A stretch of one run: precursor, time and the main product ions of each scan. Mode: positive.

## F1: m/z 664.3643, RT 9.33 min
1) pk 125.0353 14
2) pk 147.0740 28
3) pk 169.0944 16
4) pk 169.1341 16
5) pk 183.1488 21
6) pk 192.0547 12
7) pk 227.0649 17
8) pk 227.1041 15
9) pk 229.1510 21
10) pk 244.1300 100
11) pk 245.1349 25
12) pk 321.1357 13
13) pk 322.1242 13
14) pk 322.1743 14
15) pk 326.2046 30
16) pk 327.2073 20
17) pk 437.1890 12
18) pk 622.0161 34

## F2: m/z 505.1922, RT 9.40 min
1) pk 120.0798 4
2) pk 136.0748 21
3) pk 166.0847 2
4) pk 201.1234 3
5) pk 202.0851 5
6) pk 231.0414 3
7) pk 231.0968 100
8) pk 232.0954 14
9) pk 244.1278 2
10) pk 247.1089 20
11) pk 248.1102 5
12) pk 261.1212 2
13) pk 279.1291 2
14) pk 318.1256 2

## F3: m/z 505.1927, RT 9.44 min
1) pk 120.0791 14
2) pk 122.0723 8
3) pk 136.0748 39
4) pk 148.0811 8
5) pk 149.0563 7
6) pk 159.0912 13
7) pk 166.0849 12
8) pk 186.0954 10
9) pk 197.1256 19
10) pk 198.1303 9
11) pk 231.0965 100
12) pk 232.1032 15
13) pk 247.1079 11
14) pk 259.1029 12
15) pk 268.1364 7
16) pk 296.1586 10
17) pk 334.0847 7
18) pk 394.1643 8

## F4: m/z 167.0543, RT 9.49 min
1) pk 98.0553 7
2) pk 103.0526 14
3) pk 113.9440 8
4) pk 120.0823 23
5) pk 133.0141 77
6) pk 134.0786 6
7) pk 147.0449 7
8) pk 149.0487 12
9) pk 151.0240 100
10) pk 152.0237 10
11) pk 167.0522 17

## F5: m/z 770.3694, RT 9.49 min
1) pk 197.0939 11
2) pk 199.1030 14
3) pk 217.1357 22
4) pk 218.1307 10
5) pk 224.0757 10
6) pk 227.1013 32
7) pk 245.1148 54
8) pk 247.1137 15
9) pk 266.1122 10
10) pk 280.1229 19
11) pk 326.1718 12
12) pk 344.1793 100
13) pk 345.1881 17
14) pk 379.1984 14
15) pk 399.2055 14
16) pk 498.2709 11
17) pk 567.3016 9
18) pk 588.3061 10

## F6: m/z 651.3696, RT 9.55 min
1) pk 136.0614 12
2) pk 167.1164 6
3) pk 183.1478 18
4) pk 195.1120 10
5) pk 197.1276 5
6) pk 211.1453 23
7) pk 212.1403 8
8) pk 280.2034 26
9) pk 308.1976 18
10) pk 312.1906 9
11) pk 322.1781 21
12) pk 323.1855 6
13) pk 330.2021 19
14) pk 419.2127 5
15) pk 419.2371 6
16) pk 427.2547 100
17) pk 428.2548 27
18) pk 429.2559 5

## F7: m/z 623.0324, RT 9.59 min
1) pk 289.9444 7
2) pk 290.9277 5
3) pk 291.9400 4
4) pk 331.9558 11
5) pk 351.9598 7
6) pk 353.9571 5
7) pk 393.9711 20
8) pk 413.9769 13
9) pk 415.9709 11
10) pk 455.9864 16
11) pk 457.9862 5
12) pk 475.9931 18
13) pk 477.9881 33
14) pk 540.0051 88
15) pk 541.0070 9
16) pk 558.0149 26
17) pk 559.0242 5
18) pk 623.0294 100

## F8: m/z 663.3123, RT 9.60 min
1) pk 136.0655 10
2) pk 209.0558 7
3) pk 235.1160 9
4) pk 245.1146 12
5) pk 287.1714 11
6) pk 347.0228 7
7) pk 397.1624 5
8) pk 496.2865 5
9) pk 527.1719 5
10) pk 560.2844 13
11) pk 561.2859 7
12) pk 585.2896 5
13) pk 606.2924 15
14) pk 622.0261 11
15) pk 623.0256 5
16) pk 661.2762 6
17) pk 661.3162 6
18) pk 663.3157 100

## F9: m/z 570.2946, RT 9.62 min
1) pk 126.0572 5
2) pk 136.0612 18
3) pk 166.0846 3
4) pk 167.1198 4
5) pk 183.1082 3
6) pk 195.1169 5
7) pk 197.1244 3
8) pk 211.1099 4
9) pk 225.1221 4
10) pk 263.1391 99
11) pk 264.1418 14
12) pk 265.1363 3
13) pk 308.1611 8
14) pk 314.1922 5
15) pk 348.0703 3
16) pk 360.1912 100
17) pk 361.1950 26
18) pk 362.2006 4

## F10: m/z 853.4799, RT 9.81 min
1) pk 136.0653 13
2) pk 183.1487 100
3) pk 211.1446 61
4) pk 217.1309 15
5) pk 229.1555 29
6) pk 266.1203 42
7) pk 324.2302 40
8) pk 385.1849 62
9) pk 386.1883 24
10) pk 413.1827 96
11) pk 414.1905 31
12) pk 441.3114 56
13) pk 510.2369 55
14) pk 595.3226 70
15) pk 596.3369 25
16) pk 623.3191 67
17) pk 624.3260 16
18) pk 736.3963 28

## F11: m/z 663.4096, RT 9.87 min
1) pk 183.1500 18
2) pk 184.1531 3
3) pk 190.1005 3
4) pk 197.1318 6
5) pk 211.1550 3
6) pk 225.1242 4
7) pk 229.1554 100
8) pk 230.1566 22
9) pk 239.1402 5
10) pk 308.1994 3
11) pk 309.1741 3
12) pk 322.1753 23
13) pk 323.1845 8
14) pk 330.0614 4
15) pk 407.2604 5
16) pk 435.2432 3
17) pk 436.2569 4
18) pk 622.0251 5

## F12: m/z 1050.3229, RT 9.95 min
1) pk 145.0494 25
2) pk 163.0609 19
3) pk 289.0919 10
4) pk 299.0468 10
5) pk 317.0631 26
6) pk 325.1125 100
7) pk 326.1160 24
8) pk 330.0646 11
9) pk 443.1005 28
10) pk 444.0995 10
11) pk 479.1133 25
12) pk 487.1693 18
13) pk 605.1461 12
14) pk 641.1667 37
15) pk 642.1622 13
16) pk 803.2117 19
17) pk 804.2192 10
18) pk 965.2684 9

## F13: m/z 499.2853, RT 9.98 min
1) pk 120.0835 8
2) pk 129.1038 9
3) pk 144.1054 8
4) pk 169.0894 7
5) pk 174.0909 7
6) pk 194.0927 7
7) pk 209.1308 19
8) pk 220.0529 9
9) pk 226.1887 7
10) pk 249.0509 7
11) pk 251.0974 8
12) pk 256.0495 8
13) pk 266.1697 9
14) pk 365.1795 10
15) pk 405.7069 9
16) pk 482.1958 8
17) pk 497.2835 7
18) pk 499.2877 100

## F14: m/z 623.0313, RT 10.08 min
1) pk 269.9354 5
2) pk 289.9433 6
3) pk 290.9254 6
4) pk 329.9588 7
5) pk 331.9557 12
6) pk 351.9597 9
7) pk 373.9649 6
8) pk 393.9706 25
9) pk 413.9771 16
10) pk 415.9705 15
11) pk 455.9865 20
12) pk 475.9953 20
13) pk 477.9877 39
14) pk 478.9860 5
15) pk 540.0056 94
16) pk 541.0045 13
17) pk 558.0157 33
18) pk 623.0309 100

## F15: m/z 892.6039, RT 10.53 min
1) pk 124.0122 6
2) pk 137.1693 10
3) pk 139.0846 7
4) pk 155.0678 7
5) pk 220.0382 9
6) pk 249.1509 7
7) pk 268.0554 8
8) pk 337.2306 7
9) pk 383.2220 7
10) pk 416.1143 9
11) pk 419.2265 8
12) pk 521.1272 7
13) pk 547.1884 9
14) pk 589.5186 100
15) pk 590.5195 42
16) pk 591.5211 14
17) pk 796.5927 7
18) pk 808.5487 12

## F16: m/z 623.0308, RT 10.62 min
1) pk 269.9374 5
2) pk 287.9474 5
3) pk 289.9447 7
4) pk 331.9561 6
5) pk 351.9572 8
6) pk 353.9544 5
7) pk 373.9673 6
8) pk 393.9701 17
9) pk 413.9776 16
10) pk 415.9734 13
11) pk 455.9862 23
12) pk 457.9801 9
13) pk 475.9949 21
14) pk 477.9898 36
15) pk 540.0061 82
16) pk 541.0101 10
17) pk 558.0179 29
18) pk 623.0332 100

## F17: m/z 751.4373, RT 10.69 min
1) pk 159.0752 3
2) pk 164.0072 3
3) pk 193.1675 3
4) pk 229.1147 3
5) pk 306.1489 2
6) pk 337.2387 4
7) pk 339.0804 2
8) pk 347.1378 3
9) pk 436.1348 3
10) pk 437.0174 5
11) pk 437.1935 100
12) pk 438.1979 18
13) pk 439.2025 8
14) pk 452.2315 2
15) pk 455.2052 3
16) pk 589.5506 3
17) pk 659.2714 7
18) pk 749.2617 31

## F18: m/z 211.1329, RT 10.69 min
1) pk 105.0297 9
2) pk 109.0330 12
3) pk 113.0238 11
4) pk 114.0928 7
5) pk 121.0784 5
6) pk 124.0513 7
7) pk 126.0336 13
8) pk 127.0419 7
9) pk 132.0643 6
10) pk 135.0905 6
11) pk 143.0978 8
12) pk 151.0961 7
13) pk 164.1222 5
14) pk 169.0821 6
15) pk 184.1379 7
16) pk 196.1139 5
17) pk 209.1628 6
18) pk 211.1328 100

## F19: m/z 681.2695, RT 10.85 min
1) pk 96.0831 6
2) pk 127.1236 7
3) pk 140.0745 6
4) pk 177.1470 6
5) pk 193.1078 6
6) pk 252.9892 6
7) pk 255.2147 6
8) pk 369.2122 10
9) pk 437.1979 12
10) pk 538.5127 7
11) pk 545.2669 13
12) pk 589.2693 7
13) pk 591.2726 16
14) pk 592.3168 8
15) pk 635.2708 6
16) pk 679.3199 7
17) pk 679.4510 10
18) pk 681.2779 100

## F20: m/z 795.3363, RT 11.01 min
1) pk 139.0984 4
2) pk 176.0718 5
3) pk 182.1218 4
4) pk 239.0849 4
5) pk 285.0022 4
6) pk 289.1524 4
7) pk 311.2628 5
8) pk 319.2220 5
9) pk 323.1797 4
10) pk 421.2421 5
11) pk 469.1305 4
12) pk 483.1424 4
13) pk 507.1321 5
14) pk 659.3489 4
15) pk 705.3484 11
16) pk 736.9417 4
17) pk 749.3314 8
18) pk 795.3427 100

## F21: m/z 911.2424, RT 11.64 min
1) pk 103.0734 8
2) pk 132.0659 8
3) pk 147.0995 11
4) pk 162.0756 6
5) pk 163.0743 7
6) pk 206.0155 9
7) pk 290.0443 18
8) pk 308.0620 7
9) pk 326.0616 58
10) pk 554.0117 100
11) pk 555.0097 21
12) pk 556.0065 9
13) pk 576.4993 7
14) pk 587.5357 6
15) pk 604.5357 7
16) pk 605.5344 7
17) pk 642.0745 9
18) pk 709.4806 10

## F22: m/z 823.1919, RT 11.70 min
1) pk 136.0613 5
2) pk 227.0437 5
3) pk 231.1553 5
4) pk 234.0178 5
5) pk 255.1348 5
6) pk 265.1296 5
7) pk 286.9937 5
8) pk 327.1457 5
9) pk 451.1848 8
10) pk 453.2755 6
11) pk 511.2482 4
12) pk 544.3218 6
13) pk 554.0056 100
14) pk 555.0316 16
15) pk 556.0072 5
16) pk 697.0333 5
17) pk 821.4229 6
18) pk 823.1989 15

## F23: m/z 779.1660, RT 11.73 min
1) pk 111.1169 7
2) pk 147.0674 8
3) pk 148.1019 8
4) pk 223.0645 9
5) pk 283.0279 14
6) pk 298.1410 9
7) pk 299.0658 9
8) pk 300.1205 7
9) pk 355.0689 11
10) pk 359.0189 7
11) pk 401.1960 8
12) pk 554.0043 100
13) pk 555.0143 21
14) pk 629.3837 7
15) pk 737.3958 9
16) pk 776.4538 8
17) pk 776.5659 12
18) pk 777.5269 38

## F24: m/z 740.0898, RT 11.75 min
1) pk 120.9667 16
2) pk 123.1173 6
3) pk 135.1148 8
4) pk 155.0642 9
5) pk 164.0070 16
6) pk 173.0971 7
7) pk 185.0713 8
8) pk 242.1359 31
9) pk 575.5067 13
10) pk 597.4825 25
11) pk 598.4862 9
12) pk 599.5000 7
13) pk 603.5456 9
14) pk 695.4767 8
15) pk 737.3138 7
16) pk 737.4993 14
17) pk 738.5068 21
18) pk 740.0931 100

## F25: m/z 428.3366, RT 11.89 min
1) pk 112.1218 27
2) pk 159.0867 27
3) pk 171.0814 29
4) pk 176.1282 28
5) pk 191.1794 26
6) pk 206.0499 30
7) pk 263.0629 30
8) pk 278.1644 35
9) pk 285.1230 31
10) pk 298.1677 30
11) pk 298.3172 26
12) pk 301.2914 31
13) pk 319.3034 61
14) pk 320.3099 44
15) pk 362.2650 28
16) pk 368.3891 100
17) pk 369.3925 31
18) pk 382.2398 36

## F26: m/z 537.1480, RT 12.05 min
1) pk 177.1139 6
2) pk 223.0667 7
3) pk 225.0495 14
4) pk 267.0008 10
5) pk 268.9770 8
6) pk 281.0508 15
7) pk 281.2948 8
8) pk 282.0483 7
9) pk 282.2808 100
10) pk 283.2769 17
11) pk 285.0082 23
12) pk 286.0119 8
13) pk 299.0663 15
14) pk 299.3041 9
15) pk 300.0709 7
16) pk 300.3043 5
17) pk 355.0722 23
18) pk 535.3635 6

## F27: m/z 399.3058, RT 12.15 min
1) pk 95.0864 3
2) pk 105.0696 4
3) pk 121.1004 5
4) pk 133.1096 3
5) pk 151.0701 3
6) pk 157.0900 3
7) pk 165.0213 4
8) pk 167.1051 3
9) pk 168.0749 4
10) pk 193.1002 3
11) pk 243.0769 4
12) pk 251.1968 4
13) pk 291.1740 8
14) pk 292.1668 5
15) pk 294.1331 3
16) pk 336.2276 14
17) pk 387.1702 3
18) pk 399.3049 100

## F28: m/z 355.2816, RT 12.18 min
1) pk 101.0807 10
2) pk 109.0954 7
3) pk 137.0592 8
4) pk 137.1222 8
5) pk 138.1086 18
6) pk 149.0624 7
7) pk 153.1289 6
8) pk 163.0406 7
9) pk 179.1100 6
10) pk 182.1622 13
11) pk 255.1678 7
12) pk 260.0534 7
13) pk 294.1079 6
14) pk 308.1779 8
15) pk 312.1783 7
16) pk 335.2736 6
17) pk 353.2661 16
18) pk 355.2779 100

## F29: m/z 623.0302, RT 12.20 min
1) pk 269.9368 6
2) pk 287.9487 5
3) pk 289.9420 7
4) pk 291.9379 5
5) pk 331.9528 14
6) pk 333.9494 5
7) pk 351.9618 6
8) pk 393.9703 23
9) pk 413.9732 13
10) pk 415.9688 11
11) pk 455.9863 16
12) pk 457.9817 5
13) pk 475.9942 17
14) pk 477.9886 33
15) pk 540.0052 82
16) pk 541.0140 7
17) pk 558.0157 25
18) pk 623.0309 100

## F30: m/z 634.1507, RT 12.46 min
1) pk 223.0603 28
2) pk 225.0470 39
3) pk 227.0425 26
4) pk 285.0143 26
5) pk 287.0071 62
6) pk 299.0633 48
7) pk 300.0547 25
8) pk 301.0594 66
9) pk 302.0590 35
10) pk 303.0552 19
11) pk 355.0703 28
12) pk 356.0663 46
13) pk 357.0668 73
14) pk 358.0686 100
15) pk 359.0649 47
16) pk 361.0282 22
17) pk 375.0860 23
18) pk 634.1534 77

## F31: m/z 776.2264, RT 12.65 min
1) pk 167.0533 27
2) pk 223.0636 49
3) pk 225.0524 18
4) pk 281.0508 12
5) pk 285.0091 24
6) pk 299.0594 63
7) pk 304.0183 10
8) pk 341.0176 12
9) pk 355.0682 100
10) pk 356.0690 45
11) pk 357.0654 20
12) pk 359.0293 39
13) pk 360.0268 20
14) pk 371.1019 41
15) pk 373.0908 19
16) pk 429.0903 20
17) pk 430.0895 14
18) pk 445.1180 10

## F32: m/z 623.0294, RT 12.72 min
1) pk 125.9905 4
2) pk 269.9381 4
3) pk 289.9436 6
4) pk 331.9539 15
5) pk 333.9510 4
6) pk 351.9588 9
7) pk 393.9711 15
8) pk 413.9813 9
9) pk 415.9742 7
10) pk 416.9555 5
11) pk 455.9894 10
12) pk 475.9927 16
13) pk 477.9888 26
14) pk 478.9776 4
15) pk 540.0079 72
16) pk 541.0119 13
17) pk 558.0110 20
18) pk 623.0333 100

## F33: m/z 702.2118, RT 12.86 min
1) pk 167.0568 12
2) pk 223.0636 48
3) pk 225.0440 16
4) pk 281.0533 11
5) pk 285.0088 33
6) pk 297.0850 10
7) pk 299.0607 59
8) pk 300.0653 12
9) pk 341.0188 12
10) pk 355.0697 100
11) pk 356.0701 33
12) pk 357.0699 12
13) pk 359.0276 63
14) pk 360.0290 11
15) pk 371.1006 28
16) pk 373.0944 11
17) pk 429.0895 25
18) pk 430.0935 9

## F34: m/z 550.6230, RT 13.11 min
1) pk 121.1015 7
2) pk 123.0500 6
3) pk 148.0733 7
4) pk 172.0318 8
5) pk 179.1018 6
6) pk 189.1739 5
7) pk 213.1292 6
8) pk 225.1130 5
9) pk 256.0226 5
10) pk 283.1794 5
11) pk 283.2858 5
12) pk 285.0082 6
13) pk 298.3518 9
14) pk 326.0006 7
15) pk 354.3414 6
16) pk 498.3719 5
17) pk 548.4246 6
18) pk 550.6263 100

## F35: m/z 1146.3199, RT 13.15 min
1) pk 223.0670 18
2) pk 297.0804 17
3) pk 299.0634 61
4) pk 300.0646 19
5) pk 341.0128 19
6) pk 355.0704 100
7) pk 356.0663 26
8) pk 357.0675 17
9) pk 359.0302 37
10) pk 371.1016 84
11) pk 372.0992 61
12) pk 373.0797 23
13) pk 429.0887 56
14) pk 430.0987 33
15) pk 431.0893 25
16) pk 445.1250 34
17) pk 446.1263 24
18) pk 503.1037 16

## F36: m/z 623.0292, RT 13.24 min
1) pk 204.9722 9
2) pk 247.9323 8
3) pk 289.9398 10
4) pk 331.9562 12
5) pk 351.9595 10
6) pk 393.9710 17
7) pk 395.9708 9
8) pk 411.9781 8
9) pk 413.9763 19
10) pk 415.9717 18
11) pk 455.9858 24
12) pk 457.9845 9
13) pk 475.9907 24
14) pk 477.9894 35
15) pk 540.0073 96
16) pk 541.0064 8
17) pk 558.0178 28
18) pk 623.0302 100

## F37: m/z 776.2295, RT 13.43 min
1) pk 167.0556 16
2) pk 223.0622 35
3) pk 225.0414 17
4) pk 281.0503 12
5) pk 285.0086 27
6) pk 297.0829 9
7) pk 299.0622 57
8) pk 300.0616 13
9) pk 303.0196 10
10) pk 341.0174 12
11) pk 355.0694 100
12) pk 356.0688 30
13) pk 357.0677 19
14) pk 359.0283 48
15) pk 360.0279 9
16) pk 371.1006 28
17) pk 373.0824 12
18) pk 429.0868 21

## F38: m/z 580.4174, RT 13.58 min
1) pk 125.0178 6
2) pk 146.0597 5
3) pk 153.0483 6
4) pk 209.1122 5
5) pk 233.1071 7
6) pk 237.0074 6
7) pk 245.0862 6
8) pk 267.1786 6
9) pk 282.2853 14
10) pk 283.2883 9
11) pk 297.2956 6
12) pk 299.1965 8
13) pk 299.2944 7
14) pk 380.2343 13
15) pk 381.2458 8
16) pk 428.1699 6
17) pk 578.6566 5
18) pk 580.4206 100

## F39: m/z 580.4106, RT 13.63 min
1) pk 187.0079 8
2) pk 196.0719 9
3) pk 197.1556 8
4) pk 209.1007 12
5) pk 243.2115 8
6) pk 245.0919 9
7) pk 280.2630 10
8) pk 282.2836 13
9) pk 299.1973 18
10) pk 310.3122 17
11) pk 376.0211 7
12) pk 380.2461 13
13) pk 381.2410 13
14) pk 437.0134 8
15) pk 557.4988 8
16) pk 578.4565 7
17) pk 578.6545 11
18) pk 580.4160 100

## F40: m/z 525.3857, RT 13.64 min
1) pk 152.1214 9
2) pk 152.1572 9
3) pk 176.0667 6
4) pk 190.0650 10
5) pk 195.0562 6
6) pk 271.1617 11
7) pk 272.1707 6
8) pk 299.1954 100
9) pk 300.1974 23
10) pk 316.1974 6
11) pk 336.1507 8
12) pk 395.3648 6
13) pk 407.1349 7
14) pk 463.2197 7
15) pk 467.2240 6
16) pk 522.6077 10
17) pk 523.3149 8
18) pk 525.3835 20

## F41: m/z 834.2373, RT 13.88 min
1) pk 149.0425 14
2) pk 167.0529 11
3) pk 168.0576 15
4) pk 221.0847 18
5) pk 225.0459 28
6) pk 239.0922 36
7) pk 240.0940 13
8) pk 281.0526 18
9) pk 285.0141 14
10) pk 299.0625 67
11) pk 301.0558 21
12) pk 355.0674 100
13) pk 356.0693 42
14) pk 357.0703 25
15) pk 358.0631 11
16) pk 359.0273 32
17) pk 415.0349 18
18) pk 429.0857 31

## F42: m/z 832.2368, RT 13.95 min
1) pk 149.0466 9
2) pk 167.0555 32
3) pk 221.0836 16
4) pk 225.0429 19
5) pk 239.0945 55
6) pk 281.0500 12
7) pk 285.0092 10
8) pk 295.1031 9
9) pk 299.0607 67
10) pk 300.0644 16
11) pk 355.0717 100
12) pk 356.0695 36
13) pk 357.0686 16
14) pk 359.0287 28
15) pk 373.0797 10
16) pk 415.0342 22
17) pk 416.0421 10
18) pk 429.0898 17

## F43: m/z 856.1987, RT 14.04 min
1) pk 175.0331 10
2) pk 223.0601 7
3) pk 226.9482 7
4) pk 299.0739 9
5) pk 300.0645 9
6) pk 301.0623 9
7) pk 311.0046 9
8) pk 356.0692 12
9) pk 357.0672 18
10) pk 358.0699 10
11) pk 359.0297 13
12) pk 360.0326 8
13) pk 362.0334 9
14) pk 371.1076 7
15) pk 430.0906 8
16) pk 853.1723 13
17) pk 854.1790 12
18) pk 856.2094 100

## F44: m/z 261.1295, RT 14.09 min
1) pk 116.8750 5
2) pk 120.0795 4
3) pk 121.0962 9
4) pk 123.1130 7
5) pk 133.0609 5
6) pk 134.0668 5
7) pk 160.0913 5
8) pk 175.1230 6
9) pk 203.1289 4
10) pk 205.1191 5
11) pk 217.1351 4
12) pk 233.1284 4
13) pk 247.1125 5
14) pk 261.1316 100

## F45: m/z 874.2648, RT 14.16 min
1) pk 158.9662 15
2) pk 175.0364 19
3) pk 216.9218 15
4) pk 226.9501 100
5) pk 227.9586 10
6) pk 268.9603 20
7) pk 270.9745 11
8) pk 311.0107 28
9) pk 312.0160 10
10) pk 356.0655 9
11) pk 362.9313 19
12) pk 373.0690 12
13) pk 404.9154 13
14) pk 420.8856 18
15) pk 430.9028 16
16) pk 514.9776 13
17) pk 624.8621 9
18) pk 872.5657 12

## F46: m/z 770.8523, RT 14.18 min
1) pk 158.9635 9
2) pk 226.9517 100
3) pk 227.9519 3
4) pk 294.9364 5
5) pk 362.9261 24
6) pk 430.9130 11

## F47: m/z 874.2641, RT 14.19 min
1) pk 158.9637 15
2) pk 175.0329 21
3) pk 226.9510 100
4) pk 227.9578 5
5) pk 294.9370 9
6) pk 310.9995 7
7) pk 328.9664 6
8) pk 352.8917 7
9) pk 362.9257 32
10) pk 420.8915 5
11) pk 430.9184 19
12) pk 498.9051 14
13) pk 566.8861 15
14) pk 575.4943 5
15) pk 634.8782 8
16) pk 702.8755 10
17) pk 770.8601 8
18) pk 844.5839 4

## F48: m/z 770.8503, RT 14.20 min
1) pk 158.9638 17
2) pk 226.9511 100
3) pk 227.9556 3
4) pk 294.9372 8
5) pk 362.9280 25
6) pk 363.9277 2
7) pk 430.9132 15
8) pk 498.8987 4
9) pk 566.8965 2

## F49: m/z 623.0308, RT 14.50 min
1) pk 269.9366 6
2) pk 289.9441 5
3) pk 291.9361 6
4) pk 331.9551 12
5) pk 351.9593 12
6) pk 353.9576 7
7) pk 393.9698 28
8) pk 413.9745 12
9) pk 415.9714 11
10) pk 455.9852 21
11) pk 457.9854 7
12) pk 475.9938 26
13) pk 477.9864 36
14) pk 540.0060 100
15) pk 541.0074 10
16) pk 558.0170 28
17) pk 559.0156 5
18) pk 623.0305 98

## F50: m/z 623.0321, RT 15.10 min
1) pk 287.9451 6
2) pk 289.9419 8
3) pk 290.9280 5
4) pk 331.9538 14
5) pk 333.9496 5
6) pk 351.9579 11
7) pk 373.9628 7
8) pk 393.9710 26
9) pk 413.9773 18
10) pk 415.9734 15
11) pk 455.9883 23
12) pk 457.9820 7
13) pk 475.9934 25
14) pk 477.9887 40
15) pk 540.0059 93
16) pk 541.0062 11
17) pk 558.0160 34
18) pk 623.0326 100

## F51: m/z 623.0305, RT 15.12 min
1) pk 125.9912 5
2) pk 269.9360 4
3) pk 289.9444 8
4) pk 331.9539 12
5) pk 333.9477 4
6) pk 351.9608 8
7) pk 393.9702 22
8) pk 413.9767 13
9) pk 415.9735 13
10) pk 455.9875 16
11) pk 457.9814 6
12) pk 475.9946 20
13) pk 477.9872 33
14) pk 478.9861 5
15) pk 540.0061 89
16) pk 541.0092 10
17) pk 558.0152 29
18) pk 623.0328 100

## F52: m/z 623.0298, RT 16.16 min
1) pk 269.9375 4
2) pk 289.9427 7
3) pk 331.9530 12
4) pk 349.9639 4
5) pk 351.9607 9
6) pk 393.9709 21
7) pk 395.9669 4
8) pk 413.9756 11
9) pk 415.9711 14
10) pk 455.9856 19
11) pk 457.9840 6
12) pk 475.9928 22
13) pk 477.9886 36
14) pk 478.9935 5
15) pk 540.0055 91
16) pk 541.0082 11
17) pk 558.0164 33
18) pk 623.0329 100

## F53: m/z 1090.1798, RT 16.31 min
1) pk 152.0546 38
2) pk 235.0065 3
3) pk 353.0894 3
4) pk 363.9761 4
5) pk 364.0656 100
6) pk 365.0020 3
7) pk 365.0724 14
8) pk 367.0915 3
9) pk 479.2381 3
10) pk 622.0316 4
11) pk 727.1204 28
12) pk 728.1103 6
13) pk 729.1366 3
14) pk 730.2322 3
15) pk 734.2452 3
16) pk 765.0626 4
17) pk 783.1940 3
18) pk 807.0136 3

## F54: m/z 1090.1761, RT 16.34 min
1) pk 97.0312 2
2) pk 150.0781 2
3) pk 151.8968 2
4) pk 152.0557 33
5) pk 153.0575 6
6) pk 267.0786 2
7) pk 360.9011 2
8) pk 364.0656 100
9) pk 365.0687 12
10) pk 366.0755 6
11) pk 537.9420 2
12) pk 720.2786 2
13) pk 727.1205 33
14) pk 728.1164 14
15) pk 832.0340 2

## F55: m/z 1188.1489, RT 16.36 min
1) pk 145.0455 3
2) pk 152.0578 34
3) pk 153.0688 3
4) pk 364.0650 100
5) pk 365.0691 14
6) pk 366.1507 3
7) pk 379.0624 3
8) pk 386.0505 3
9) pk 387.0589 4
10) pk 466.0743 4
11) pk 516.1151 3
12) pk 704.1086 3
13) pk 727.1282 82
14) pk 728.1241 23
15) pk 747.4865 3
16) pk 784.5373 3
17) pk 1090.1781 6
18) pk 1091.2729 3

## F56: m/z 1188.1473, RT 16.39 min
1) pk 152.0567 48
2) pk 363.6780 4
3) pk 364.0060 3
4) pk 364.0646 100
5) pk 364.1750 3
6) pk 365.0672 20
7) pk 366.0736 5
8) pk 466.0853 3
9) pk 494.1137 4
10) pk 576.0675 4
11) pk 727.1263 61
12) pk 728.1224 24
13) pk 729.1296 6
14) pk 829.1559 4
15) pk 844.2086 4
16) pk 1090.1555 5
17) pk 1124.5446 3
18) pk 1186.0790 3

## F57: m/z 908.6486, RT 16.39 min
1) pk 152.0585 27
2) pk 153.0604 4
3) pk 364.0647 100
4) pk 364.1178 3
5) pk 365.0728 8
6) pk 366.0714 2
7) pk 373.1391 2
8) pk 401.2244 6
9) pk 515.1081 2
10) pk 700.1078 2
11) pk 704.4267 2
12) pk 718.3077 2
13) pk 727.1194 25
14) pk 728.1318 14
15) pk 745.2500 3
16) pk 765.1118 2
17) pk 778.2444 2
18) pk 891.0638 2

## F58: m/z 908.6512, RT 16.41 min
1) pk 152.0559 61
2) pk 166.0772 4
3) pk 195.0024 3
4) pk 363.9846 3
5) pk 364.0659 100
6) pk 365.0657 11
7) pk 386.0517 4
8) pk 459.0339 3
9) pk 654.0864 3
10) pk 727.0491 3
11) pk 727.1225 42
12) pk 728.1216 10
13) pk 729.1312 3
14) pk 730.1853 3
15) pk 764.5609 4
16) pk 776.0538 4
17) pk 808.1578 3
18) pk 907.1151 3

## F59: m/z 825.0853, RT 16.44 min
1) pk 127.0362 3
2) pk 128.0444 5
3) pk 152.0554 100
4) pk 153.0556 8
5) pk 225.0116 3
6) pk 236.0748 2
7) pk 248.0753 3
8) pk 298.0918 2
9) pk 364.0642 79
10) pk 365.0176 2
11) pk 365.0648 16
12) pk 366.0732 4
13) pk 387.0402 2
14) pk 467.5565 3
15) pk 611.2467 2
16) pk 635.2673 2
17) pk 727.1237 3

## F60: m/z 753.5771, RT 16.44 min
1) pk 147.1188 5
2) pk 152.0568 100
3) pk 153.0542 7
4) pk 175.0758 5
5) pk 216.0999 5
6) pk 323.9153 7
7) pk 364.0614 30
8) pk 365.0734 7
9) pk 386.0498 9
10) pk 448.0072 5
11) pk 516.2642 5
12) pk 540.0108 5
13) pk 622.0277 56
14) pk 623.0148 9
15) pk 624.0474 5
16) pk 630.0039 5
17) pk 689.0750 5
18) pk 750.0591 6

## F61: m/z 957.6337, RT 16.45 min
1) pk 152.0565 70
2) pk 152.0898 5
3) pk 153.0396 5
4) pk 364.0656 100
5) pk 365.0745 15
6) pk 386.0535 10
7) pk 412.1191 4
8) pk 474.7336 5
9) pk 515.1170 4
10) pk 530.0934 4
11) pk 593.0108 5
12) pk 654.1255 5
13) pk 668.1559 5
14) pk 727.1292 31
15) pk 728.1167 5
16) pk 764.4014 5
17) pk 765.1047 6
18) pk 771.1113 4

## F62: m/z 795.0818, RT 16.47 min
1) pk 152.0570 100
2) pk 161.0876 6
3) pk 200.1033 7
4) pk 299.0591 8
5) pk 364.0692 46
6) pk 386.0539 6
7) pk 408.0274 6
8) pk 437.2045 6
9) pk 458.2319 6
10) pk 462.1115 6
11) pk 534.2167 7
12) pk 622.0207 8
13) pk 628.9802 9
14) pk 705.2389 8
15) pk 765.0620 26
16) pk 767.0987 8
17) pk 793.2608 10
18) pk 793.3052 6

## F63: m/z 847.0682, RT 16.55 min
1) pk 120.9605 8
2) pk 136.0646 9
3) pk 152.0577 20
4) pk 174.0401 10
5) pk 192.0511 8
6) pk 213.0188 7
7) pk 225.1115 8
8) pk 234.9956 8
9) pk 364.0636 27
10) pk 386.0446 100
11) pk 387.0450 9
12) pk 388.0515 8
13) pk 484.0941 7
14) pk 553.0532 7
15) pk 740.3042 10
16) pk 765.0729 8
17) pk 816.1632 6
18) pk 818.7375 6

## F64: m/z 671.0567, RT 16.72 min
1) pk 112.0502 6
2) pk 127.0354 7
3) pk 142.9392 6
4) pk 152.0552 17
5) pk 156.0861 6
6) pk 186.9901 5
7) pk 226.1612 5
8) pk 235.0001 11
9) pk 253.0166 5
10) pk 315.1172 5
11) pk 347.0250 100
12) pk 348.0345 8
13) pk 394.9625 6
14) pk 455.8916 5
15) pk 476.1430 8
16) pk 482.1705 6
17) pk 622.0409 9
18) pk 624.1803 6

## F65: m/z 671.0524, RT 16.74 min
1) pk 112.0451 7
2) pk 119.0111 9
3) pk 120.9623 5
4) pk 135.0166 4
5) pk 136.0629 6
6) pk 152.0572 11
7) pk 211.9641 5
8) pk 235.0008 9
9) pk 248.0790 5
10) pk 252.1302 5
11) pk 267.0573 7
12) pk 285.9435 5
13) pk 334.9666 5
14) pk 347.0240 100
15) pk 622.0350 13
16) pk 623.0313 8
17) pk 624.0281 6
18) pk 656.6660 4

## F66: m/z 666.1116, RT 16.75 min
1) pk 97.0298 28
2) pk 113.0317 10
3) pk 151.0748 6
4) pk 162.0680 6
5) pk 166.1006 5
6) pk 194.9998 6
7) pk 199.0750 6
8) pk 213.0139 15
9) pk 227.0670 12
10) pk 234.9973 5
11) pk 252.0974 7
12) pk 325.0392 20
13) pk 347.0260 6
14) pk 544.0687 6
15) pk 568.9111 6
16) pk 569.1520 5
17) pk 622.0281 100
18) pk 623.0331 21

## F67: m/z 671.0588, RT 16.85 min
1) pk 119.0126 5
2) pk 135.0189 13
3) pk 152.0565 100
4) pk 152.0922 5
5) pk 234.9946 8
6) pk 267.0543 7
7) pk 296.1180 7
8) pk 314.9456 5
9) pk 347.0262 81
10) pk 348.0309 12
11) pk 348.0750 7
12) pk 383.9895 5
13) pk 437.9688 6
14) pk 577.6696 7
15) pk 622.0335 10
16) pk 623.0282 17
17) pk 624.0407 5
18) pk 625.0528 6

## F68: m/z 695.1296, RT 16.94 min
1) pk 136.0546 7
2) pk 152.0572 65
3) pk 153.0506 14
4) pk 200.9875 8
5) pk 208.0813 7
6) pk 242.0150 5
7) pk 254.9385 6
8) pk 334.0253 5
9) pk 348.0687 18
10) pk 369.0092 7
11) pk 370.0511 14
12) pk 371.0500 9
13) pk 466.9663 9
14) pk 526.1834 6
15) pk 542.0655 6
16) pk 611.9482 7
17) pk 622.0319 100
18) pk 623.0313 18

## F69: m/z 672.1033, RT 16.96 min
1) pk 112.0523 3
2) pk 152.0561 100
3) pk 153.0605 12
4) pk 267.0681 2
5) pk 280.1463 2
6) pk 347.0230 6
7) pk 348.0776 13
8) pk 448.8123 2

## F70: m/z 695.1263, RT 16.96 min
1) pk 133.0606 5
2) pk 135.0260 8
3) pk 152.0554 96
4) pk 154.0630 4
5) pk 174.0354 15
6) pk 190.0705 4
7) pk 200.9911 7
8) pk 219.0027 4
9) pk 251.0968 4
10) pk 343.0248 6
11) pk 348.0732 13
12) pk 390.1268 4
13) pk 448.2063 4
14) pk 539.9998 6
15) pk 542.0560 6
16) pk 558.0186 6
17) pk 622.0281 100
18) pk 623.0360 15

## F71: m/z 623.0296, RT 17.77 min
1) pk 289.9445 6
2) pk 331.9529 11
3) pk 333.9493 4
4) pk 351.9593 7
5) pk 353.9551 4
6) pk 393.9695 20
7) pk 413.9757 12
8) pk 415.9726 13
9) pk 455.9868 18
10) pk 457.9825 6
11) pk 475.9937 19
12) pk 477.9896 36
13) pk 478.9903 5
14) pk 540.0057 86
15) pk 541.0100 12
16) pk 558.0177 28
17) pk 559.0226 4
18) pk 623.0321 100

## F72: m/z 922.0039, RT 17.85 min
1) pk 143.1179 9
2) pk 336.1289 5
3) pk 346.0609 8
4) pk 503.7610 8
5) pk 562.6697 5
6) pk 569.9219 6
7) pk 584.6738 6
8) pk 615.7631 6
9) pk 625.8517 6
10) pk 645.6165 6
11) pk 711.9857 10
12) pk 721.9591 6
13) pk 922.0159 100

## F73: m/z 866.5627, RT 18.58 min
1) pk 125.0052 8
2) pk 174.0974 8
3) pk 188.0916 17
4) pk 219.1668 7
5) pk 224.0873 10
6) pk 228.0435 8
7) pk 354.2066 10
8) pk 361.1681 8
9) pk 478.0983 14
10) pk 501.1006 9
11) pk 563.5045 100
12) pk 564.5137 40
13) pk 565.5103 9
14) pk 595.9119 7
15) pk 604.8385 7
16) pk 609.2206 7
17) pk 670.1821 7
18) pk 740.3013 7

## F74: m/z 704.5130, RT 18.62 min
1) pk 97.0663 10
2) pk 111.0763 7
3) pk 143.0784 7
4) pk 149.1279 6
5) pk 152.0581 10
6) pk 164.9245 8
7) pk 224.0798 7
8) pk 276.0684 13
9) pk 294.2843 11
10) pk 310.0973 7
11) pk 342.1063 7
12) pk 505.7114 7
13) pk 520.1916 7
14) pk 563.5047 100
15) pk 564.5121 31
16) pk 565.5058 11
17) pk 666.9861 7
18) pk 674.0599 6

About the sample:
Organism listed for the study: Colostethus panamansis
Acquired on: maXis
Study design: Bacterial isolates cultured from the skin of Panamanian rocket frogs were extracted and profiled by LC-MS/MS to map metabolites onto a 3D frog model. Isolates come from dorsal and ventral body regions of four frogs. Controls include an R2A medium blank and pure compounds.
Sample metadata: setting: dorsal skin; medium: R2A broth; extract: ethyl acetate
Dataset: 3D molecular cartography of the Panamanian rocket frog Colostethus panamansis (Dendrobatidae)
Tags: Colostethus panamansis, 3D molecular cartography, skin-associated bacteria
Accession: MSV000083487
